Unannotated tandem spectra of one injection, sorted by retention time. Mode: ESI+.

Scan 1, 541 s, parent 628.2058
m=223.064 i=38 | m=285.012 i=45 | m=299.065 i=55 | m=341.017 i=19 | m=355.072 i=100 | m=356.071 i=33 | m=357.070 i=18 | m=359.029 i=15 | m=371.098 i=17 | m=373.091 i=15

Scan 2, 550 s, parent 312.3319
m=88.076 i=100 | m=95.086 i=61 | m=97.101 i=38 | m=99.081 i=46 | m=102.090 i=94 | m=111.079 i=52 | m=114.129 i=45 | m=116.109 i=50 | m=158.154 i=64 | m=184.888 i=40

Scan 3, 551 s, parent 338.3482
m=69.070 i=91 | m=81.070 i=57 | m=83.086 i=100 | m=93.070 i=76 | m=95.085 i=53 | m=97.064 i=53 | m=97.100 i=66 | m=100.076 i=59 | m=107.086 i=71 | m=135.116 i=48

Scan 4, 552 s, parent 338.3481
m=69.070 i=86 | m=81.070 i=56 | m=83.086 i=100 | m=93.070 i=57 | m=95.086 i=64 | m=97.065 i=51 | m=97.101 i=68 | m=107.085 i=52 | m=121.101 i=55 | m=135.117 i=56

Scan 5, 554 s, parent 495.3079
m=158.155 i=100 | m=425.706 i=85

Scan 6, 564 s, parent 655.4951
m=95.086 i=33 | m=109.100 i=62 | m=147.116 i=32 | m=184.887 i=47 | m=189.161 i=31 | m=203.179 i=36 | m=227.121 i=100 | m=283.240 i=36 | m=401.304 i=34 | m=411.365 i=96

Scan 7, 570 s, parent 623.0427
m=331.953 i=8 | m=351.962 i=9 | m=393.970 i=18 | m=413.976 i=10 | m=415.975 i=14 | m=455.985 i=20 | m=475.992 i=19 | m=477.987 i=36 | m=540.006 i=100 | m=558.018 i=25

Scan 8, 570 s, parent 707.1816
m=224.062 i=39 | m=298.091 i=54 | m=300.064 i=44 | m=301.062 i=41 | m=355.069 i=79 | m=356.075 i=100 | m=357.069 i=81 | m=359.036 i=44 | m=431.088 i=53 | m=447.121 i=52

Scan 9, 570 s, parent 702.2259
m=223.065 i=36 | m=281.054 i=21 | m=299.063 i=35 | m=355.070 i=100 | m=356.067 i=36 | m=357.069 i=45 | m=359.027 i=44 | m=360.029 i=24 | m=371.101 i=29 | m=372.100 i=35

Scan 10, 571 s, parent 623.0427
m=331.956 i=9 | m=393.971 i=16 | m=413.978 i=8 | m=415.973 i=11 | m=455.990 i=16 | m=475.996 i=23 | m=477.987 i=40 | m=540.006 i=100 | m=541.009 i=13 | m=558.019 i=31

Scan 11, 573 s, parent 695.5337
m=185.887 i=100 | m=271.108 i=88 | m=395.285 i=97

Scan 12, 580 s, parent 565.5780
m=184.893 i=11 | m=279.154 i=5 | m=281.295 i=19 | m=282.280 i=88 | m=283.285 i=24 | m=299.306 i=20 | m=309.325 i=24 | m=310.311 i=100 | m=311.313 i=21 | m=327.337 i=22

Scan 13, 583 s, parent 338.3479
m=69.070 i=95 | m=81.069 i=49 | m=83.085 i=100 | m=93.070 i=49 | m=95.085 i=50 | m=97.064 i=55 | m=97.101 i=62 | m=109.101 i=59 | m=121.102 i=67 | m=135.117 i=57

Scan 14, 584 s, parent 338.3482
m=69.070 i=97 | m=81.070 i=56 | m=83.085 i=100 | m=93.070 i=41 | m=95.086 i=68 | m=97.064 i=66 | m=97.101 i=49 | m=114.092 i=43 | m=121.101 i=40 | m=135.117 i=57

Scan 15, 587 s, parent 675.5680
m=275.198 i=5 | m=283.265 i=19 | m=284.265 i=5 | m=338.342 i=15 | m=339.267 i=15 | m=340.272 i=6 | m=357.279 i=100 | m=358.282 i=28 | m=359.278 i=6 | m=376.297 i=4

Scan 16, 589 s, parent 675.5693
m=195.135 i=9 | m=235.165 i=7 | m=243.215 i=7 | m=247.169 i=11 | m=265.257 i=9 | m=321.257 i=7 | m=338.340 i=7 | m=339.265 i=18 | m=357.280 i=100 | m=358.282 i=31

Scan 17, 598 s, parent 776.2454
m=281.052 i=20 | m=299.062 i=23 | m=355.070 i=100 | m=356.072 i=47 | m=357.068 i=26 | m=359.027 i=23 | m=371.099 i=80 | m=372.100 i=18 | m=429.091 i=30 | m=445.124 i=22

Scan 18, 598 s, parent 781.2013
m=223.062 i=35 | m=299.067 i=36 | m=355.072 i=100 | m=356.071 i=70 | m=357.065 i=64 | m=371.102 i=56 | m=372.101 i=41 | m=373.100 i=28 | m=429.085 i=35 | m=430.091 i=30

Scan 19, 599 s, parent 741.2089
m=149.045 i=41 | m=167.055 i=19 | m=239.094 i=29 | m=281.052 i=48 | m=299.062 i=100 | m=301.057 i=19 | m=355.075 i=31 | m=359.029 i=19 | m=415.035 i=27 | m=416.037 i=19

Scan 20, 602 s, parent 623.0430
m=331.955 i=10 | m=393.967 i=13 | m=413.975 i=16 | m=415.974 i=14 | m=455.986 i=16 | m=475.993 i=17 | m=477.989 i=40 | m=540.004 i=100 | m=541.009 i=15 | m=558.016 i=32

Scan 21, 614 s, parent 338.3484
m=69.070 i=65 | m=81.070 i=45 | m=83.085 i=100 | m=93.069 i=42 | m=95.086 i=62 | m=97.065 i=52 | m=97.101 i=66 | m=107.085 i=46 | m=114.091 i=50 | m=135.117 i=49

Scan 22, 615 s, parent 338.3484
m=69.070 i=73 | m=83.086 i=100 | m=93.069 i=32 | m=95.086 i=51 | m=97.065 i=41 | m=97.101 i=47 | m=100.076 i=40 | m=107.086 i=43 | m=121.100 i=37 | m=135.117 i=45

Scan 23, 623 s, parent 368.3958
m=69.070 i=43 | m=80.947 i=75 | m=83.089 i=60 | m=88.076 i=100 | m=102.092 i=89 | m=179.106 i=43 | m=237.108 i=64

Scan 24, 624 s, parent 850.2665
m=223.065 i=21 | m=299.062 i=30 | m=355.071 i=100 | m=356.073 i=31 | m=359.031 i=20 | m=371.100 i=59 | m=372.103 i=29 | m=373.098 i=24 | m=429.090 i=31 | m=445.118 i=20

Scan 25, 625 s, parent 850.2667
m=223.064 i=21 | m=299.061 i=24 | m=355.070 i=100 | m=356.071 i=33 | m=357.070 i=17 | m=359.026 i=30 | m=371.101 i=52 | m=372.102 i=22 | m=429.089 i=19 | m=445.121 i=17

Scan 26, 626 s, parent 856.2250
m=299.063 i=47 | m=300.063 i=40 | m=355.071 i=100 | m=356.069 i=63 | m=357.069 i=97 | m=358.072 i=46 | m=361.024 i=44 | m=372.100 i=63 | m=373.098 i=90 | m=431.082 i=86

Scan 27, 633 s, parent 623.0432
m=331.953 i=10 | m=351.967 i=8 | m=393.973 i=20 | m=415.977 i=17 | m=455.989 i=19 | m=475.990 i=17 | m=477.988 i=33 | m=540.007 i=100 | m=541.005 i=19 | m=558.013 i=34

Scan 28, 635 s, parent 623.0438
m=351.961 i=14 | m=393.969 i=17 | m=413.981 i=18 | m=415.975 i=12 | m=455.984 i=18 | m=475.998 i=19 | m=477.989 i=40 | m=540.005 i=100 | m=541.013 i=18 | m=558.015 i=31

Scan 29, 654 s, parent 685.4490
m=132.985 i=61 | m=193.083 i=68 | m=311.143 i=76 | m=321.132 i=54 | m=323.158 i=71 | m=360.321 i=79 | m=415.192 i=69 | m=560.969 i=53 | m=682.459 i=72 | m=682.798 i=100

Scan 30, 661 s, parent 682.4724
m=80.946 i=60 | m=197.077 i=44 | m=226.949 i=100 | m=283.123 i=48 | m=293.132 i=49 | m=513.380 i=45 | m=547.357 i=49 | m=679.344 i=65 | m=679.476 i=47 | m=682.473 i=55

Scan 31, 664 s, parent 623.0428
m=90.978 i=19 | m=123.040 i=15 | m=373.957 i=18 | m=413.983 i=18 | m=415.983 i=15 | m=455.983 i=25 | m=475.994 i=29 | m=477.987 i=41 | m=540.005 i=100 | m=558.024 i=33

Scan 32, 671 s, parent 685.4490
m=80.949 i=40 | m=90.976 i=73 | m=123.042 i=40 | m=197.075 i=39 | m=216.923 i=64 | m=226.954 i=100 | m=327.145 i=39 | m=369.182 i=39 | m=377.208 i=51 | m=683.438 i=44

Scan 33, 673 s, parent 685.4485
m=685.435 i=100

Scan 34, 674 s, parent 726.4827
m=685.435 i=100 | m=686.440 i=44 | m=687.442 i=11

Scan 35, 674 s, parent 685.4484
m=685.436 i=100

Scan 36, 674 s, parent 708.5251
m=495.266 i=30 | m=496.274 i=18 | m=551.329 i=82 | m=552.334 i=36 | m=607.392 i=100 | m=608.395 i=32 | m=609.398 i=8 | m=663.455 i=75 | m=664.449 i=27 | m=665.463 i=13

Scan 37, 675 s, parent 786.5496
m=122.096 i=46 | m=124.087 i=100 | m=125.089 i=6 | m=495.269 i=9 | m=551.330 i=13 | m=552.329 i=12 | m=607.395 i=22 | m=608.396 i=8 | m=663.452 i=26 | m=664.456 i=12

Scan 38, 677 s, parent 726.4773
m=685.436 i=100 | m=686.438 i=43 | m=687.445 i=11

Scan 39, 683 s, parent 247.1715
m=83.060 i=8 | m=107.060 i=12 | m=124.087 i=100 | m=125.088 i=18 | m=148.087 i=23

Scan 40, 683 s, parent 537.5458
m=90.976 i=10 | m=123.040 i=8 | m=173.021 i=6 | m=203.064 i=5 | m=226.955 i=6 | m=237.112 i=9 | m=281.294 i=20 | m=282.279 i=100 | m=283.280 i=18 | m=299.303 i=11

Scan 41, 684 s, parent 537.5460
m=90.977 i=5 | m=209.081 i=5 | m=221.113 i=4 | m=281.296 i=16 | m=282.279 i=100 | m=283.283 i=27 | m=299.305 i=24

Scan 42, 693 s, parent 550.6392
m=158.963 i=6 | m=181.086 i=4 | m=203.029 i=5 | m=226.949 i=6 | m=237.106 i=5 | m=281.139 i=5 | m=289.070 i=4 | m=295.153 i=4 | m=426.799 i=4 | m=550.631 i=100

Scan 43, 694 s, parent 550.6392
m=90.977 i=100 | m=123.043 i=27 | m=148.983 i=35 | m=158.962 i=55 | m=213.011 i=26 | m=296.296 i=25 | m=335.148 i=26 | m=391.203 i=25 | m=547.346 i=28 | m=547.386 i=25

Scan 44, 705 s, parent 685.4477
m=90.976 i=42 | m=123.044 i=46 | m=179.063 i=46 | m=218.921 i=48 | m=226.951 i=100 | m=230.011 i=44 | m=343.224 i=45 | m=367.167 i=39 | m=683.560 i=42 | m=683.629 i=58

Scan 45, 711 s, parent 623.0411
m=90.977 i=18 | m=123.041 i=30 | m=158.963 i=32 | m=216.921 i=24 | m=226.951 i=40 | m=293.140 i=15 | m=332.952 i=17 | m=455.995 i=20 | m=477.991 i=34 | m=540.006 i=100

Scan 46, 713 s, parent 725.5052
m=198.957 i=7 | m=216.923 i=10 | m=226.950 i=30 | m=290.959 i=6 | m=352.888 i=6 | m=420.877 i=7 | m=685.435 i=100 | m=686.439 i=42 | m=687.429 i=12 | m=725.497 i=11

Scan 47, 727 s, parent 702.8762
m=158.964 i=21 | m=226.952 i=100 | m=294.934 i=6 | m=362.926 i=21 | m=430.913 i=9

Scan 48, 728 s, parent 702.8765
m=90.977 i=6 | m=158.964 i=14 | m=226.952 i=100 | m=294.939 i=8 | m=362.926 i=18 | m=430.915 i=9

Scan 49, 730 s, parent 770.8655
m=90.976 i=5 | m=158.963 i=6 | m=226.952 i=100 | m=280.904 i=5 | m=294.937 i=6 | m=362.926 i=22 | m=430.918 i=19 | m=432.838 i=4

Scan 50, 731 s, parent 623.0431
m=331.952 i=19 | m=351.958 i=10 | m=393.970 i=17 | m=413.975 i=17 | m=415.975 i=16 | m=455.986 i=15 | m=475.994 i=22 | m=477.992 i=40 | m=540.005 i=100 | m=558.014 i=25

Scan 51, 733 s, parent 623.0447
m=331.953 i=10 | m=393.971 i=18 | m=413.977 i=11 | m=415.972 i=8 | m=455.991 i=18 | m=475.994 i=20 | m=477.989 i=40 | m=540.006 i=100 | m=541.004 i=11 | m=558.017 i=34

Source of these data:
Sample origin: Homo sapiens
Acquired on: maXis
Preparation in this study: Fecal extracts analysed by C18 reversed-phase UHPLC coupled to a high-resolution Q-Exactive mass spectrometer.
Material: feces
Clinical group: ulcerative colitis
Title: IBD Severity Part 2 Human Samples
Keywords: Human, IBD, Fecal, Serum
